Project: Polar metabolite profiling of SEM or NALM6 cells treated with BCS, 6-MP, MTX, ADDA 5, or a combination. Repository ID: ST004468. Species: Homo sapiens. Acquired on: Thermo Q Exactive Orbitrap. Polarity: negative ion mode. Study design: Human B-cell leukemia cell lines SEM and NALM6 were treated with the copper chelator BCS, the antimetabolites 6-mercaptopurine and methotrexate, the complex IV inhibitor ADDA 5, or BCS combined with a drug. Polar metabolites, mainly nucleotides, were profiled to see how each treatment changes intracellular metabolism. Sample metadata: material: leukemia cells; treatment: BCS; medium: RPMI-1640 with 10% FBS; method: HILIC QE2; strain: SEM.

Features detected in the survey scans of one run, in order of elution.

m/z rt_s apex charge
449.075 509 1.6e5 -
323.043 510 7.6e5 -
497.025 510 1.6e5 -
138.021 510 2.5e6 -
351.038 510 1.1e6 -
277.057 510 1.0e6 -
261.062 510 8.8e5 1
381.049 510 7.7e5 1
197.809 510 6.8e5 -
321.047 510 6.5e5 -
263.041 510 5.9e5 -
230.068 510 4.4e5 -
362.054 510 4.1e5 1
283.264 510 3.9e5 -
249.062 510 3.8e5 -
380.065 510 3.6e5 -
405.068 510 3.5e5 1
358.040 510 3.5e5 1
322.047 510 3.4e5 -
275.041 510 3.3e5 -
382.966 510 3.2e5 -
350.042 510 3.1e5 -
380.053 510 2.9e5 -
379.069 510 2.9e5 -
257.031 510 2.4e5 -
350.073 510 2.3e5 -
366.057 510 2.2e5 -
380.986 510 2.2e5 -
333.047 510 2.2e5 -
335.061 510 1.9e5 -
383.064 510 1.8e5 -
303.036 510 1.8e5 -
377.073 510 1.7e5 -
361.058 510 1.7e5 -
288.041 511 7.2e5 -
316.037 511 6.2e5 -
319.048 512 6.2e5 -
307.989 512 5.0e5 -
126.021 512 3.2e5 -
245.972 512 2.9e5 -
276.073 512 2.5e5 -
335.072 512 1.9e5 -
373.079 512 1.8e5 -
324.047 512 1.8e5 -
397.044 512 1.7e5 -
273.043 512 1.7e5 -
182.010 513 2.3e6 -
320.063 513 2.1e6 1
316.068 513 1.4e6 1
247.046 513 1.3e6 1
127.005 513 1.1e6 -
235.046 513 1.0e6 1
154.016 513 9.2e5 -
229.977 513 8.1e5 1
301.038 513 5.7e5 -
355.052 513 5.6e5 -
375.999 513 5.3e5 1
302.052 513 4.9e5 -
409.099 513 4.8e5 1
222.992 513 4.0e5 -
292.068 513 4.0e5 -
217.036 513 3.9e5 -
336.057 513 3.8e5 -
315.017 513 3.8e5 -
297.006 513 3.8e5 -
344.043 513 3.1e5 1
273.073 513 2.8e5 -
283.988 513 2.8e5 -
477.070 513 2.7e5 -
380.037 513 2.5e5 -
346.059 513 2.5e5 -
347.044 513 2.5e5 -
389.054 513 2.5e5 -
311.062 513 2.4e5 -
300.041 513 2.3e5 -
304.068 513 2.1e5 -
435.060 513 2.0e5 -
360.026 513 2.0e5 -
394.986 513 1.9e5 -
232.047 513 1.8e5 -
404.046 513 1.8e5 -
360.039 513 1.8e5 -
375.038 513 1.8e5 -
352.042 513 1.8e5 -
333.064 513 1.8e5 -
359.025 513 1.7e5 -
396.971 513 1.7e5 -
362.042 514 1.7e6 -
298.026 514 1.1e6 -
390.049 514 8.2e5 1
333.028 514 3.3e5 -
353.073 514 2.9e5 -
378.998 514 1.9e5 -
423.005 514 1.7e5 -
105.020 515 2.0e6 -
344.031 515 1.6e6 -
313.018 515 9.5e5 -
83.014 515 9.1e5 -
249.026 515 8.1e5 1
378.037 515 6.4e5 -
